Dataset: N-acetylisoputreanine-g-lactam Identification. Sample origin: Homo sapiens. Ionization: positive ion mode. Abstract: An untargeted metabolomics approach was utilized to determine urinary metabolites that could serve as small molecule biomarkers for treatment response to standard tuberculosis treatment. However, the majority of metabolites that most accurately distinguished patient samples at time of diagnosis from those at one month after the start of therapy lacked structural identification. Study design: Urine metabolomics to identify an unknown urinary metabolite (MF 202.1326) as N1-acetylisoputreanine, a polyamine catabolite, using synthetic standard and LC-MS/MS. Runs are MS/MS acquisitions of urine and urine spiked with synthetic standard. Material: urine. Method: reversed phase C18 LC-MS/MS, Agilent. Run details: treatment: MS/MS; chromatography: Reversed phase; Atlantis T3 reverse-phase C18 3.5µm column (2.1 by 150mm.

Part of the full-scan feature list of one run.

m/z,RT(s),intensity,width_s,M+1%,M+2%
253.152,1908,1.7e4,25,-,-
370.263,1908,1.6e4,24,-,-
382.229,1908,1.5e4,9,-,-
195.136,1908,1.3e4,15,-,-
501.272,1908,1.2e4,7,-,-
293.166,1908,9.8e3,9,-,-
546.265,1909,5.7e4,9,32,-
353.207,1909,1.7e4,12,-,-
335.196,1909,1.3e4,7,-,-
529.268,1909,1.1e4,9,-,-
551.230,1909,1.0e4,7,-,-
229.154,1909,9.8e3,26,-,-
235.144,1909,9.6e3,11,-,-
271.161,1909,2.5e4,11,-,-
507.285,1909,2.5e4,8,37,26
305.190,1910,2.0e4,31,-,-
489.276,1910,1.8e4,10,41,-
331.239,1910,1.2e4,3,-,-
428.303,1911,1.0e4,27,-,-
241.181,1911,2.6e4,18,19,-
496.283,1911,1.2e4,23,-,-
457.213,1912,5.9e4,9,-,-
399.207,1912,5.6e4,14,-,-
259.193,1912,5.1e4,15,-,-
209.121,1912,3.4e4,13,15,-
418.227,1912,2.1e4,15,31,-
534.332,1912,1.6e4,17,-,-
400.219,1912,1.5e4,3,36,-
458.230,1912,1.4e4,3,-,-
244.158,1912,1.1e4,9,-,-
223.172,1913,3.4e4,17,-,-
297.185,1913,2.7e4,11,-,-
227.135,1913,1.9e4,25,18,-
191.111,1913,1.7e4,11,15,-
606.356,1913,9.8e3,21,-,-
430.320,1913,3.5e4,9,-,-
306.144,1915,4.7e4,9,-,-
500.293,1915,3.8e4,9,38,13
638.363,1915,1.0e4,17,44,-
450.248,1917,1.2e4,16,-,-
454.279,1917,1.0e4,10,-,-
287.202,1918,4.1e4,14,-,-
553.303,1918,2.8e4,9,35,-
555.314,1918,1.6e4,9,48,21
212.081,1918,1.2e4,11,-,-
335.218,1918,1.0e4,7,-,-
347.230,1919,3.2e4,10,29,-
366.260,1919,2.5e4,11,-,-
269.193,1919,1.9e4,9,26,-
309.207,1919,1.2e4,12,-,-
317.209,1919,1.2e4,25,-,-
464.300,1919,9.8e3,9,-,-
537.135,1919,2.9e4,10,27,38
682.390,1920,5.8e4,9,40,10
365.236,1920,3.8e4,10,-,-
407.213,1921,1.9e4,10,-,-
406.225,1921,9.6e3,7,-,-
506.309,1921,1.2e4,11,-,-
255.130,1922,5.8e4,7,-,-
197.121,1922,4.8e4,9,14,-
215.134,1922,3.3e4,6,14,-
195.125,1922,1.4e4,7,-,-
237.119,1923,3.8e4,5,-,-
239.160,1923,2.1e4,21,18,-
299.198,1923,1.9e4,19,-,-
354.242,1923,1.2e4,7,-,-
345.218,1923,1.0e4,5,-,-
526.263,1924,5.0e4,10,29,-
546.275,1924,1.3e4,9,-,-
569.275,1925,2.5e4,9,-,-
221.172,1925,1.8e4,6,17,-
233.127,1925,1.0e4,5,-,-
379.217,1925,3.6e4,9,28,18
285.187,1926,1.0e4,25,30,-
498.278,1928,5.4e4,11,31,-
541.282,1928,3.7e4,10,45,-
318.214,1929,2.0e4,17,-,-
305.203,1929,1.6e4,7,-,-
310.174,1929,1.3e4,8,-,-
708.418,1930,1.2e4,11,47,18
292.162,1931,4.1e4,8,-,-
429.234,1931,9.7e3,14,-,-
259.182,1931,1.3e4,6,-,-
271.199,1931,1.2e4,8,31,-
194.069,1931,1.1e4,10,-,-
293.172,1931,1.1e4,10,-,-
276.203,1932,4.8e4,8,-,-
338.191,1932,2.0e4,6,-,-
465.256,1932,1.3e4,12,-,-
500.293,1933,4.0e4,14,34,-
450.240,1935,1.9e4,11,-,-
406.310,1935,4.4e4,9,29,-
305.197,1935,1.3e4,7,-,-
199.141,1935,1.0e4,8,-,-
555.304,1936,2.7e4,13,-,-
329.191,1936,1.7e4,7,-,-
613.401,1936,1.4e4,6,46,-
635.385,1936,1.1e4,7,44,-
448.232,1937,2.4e4,6,32,-
430.296,1937,9.8e3,9,-,-
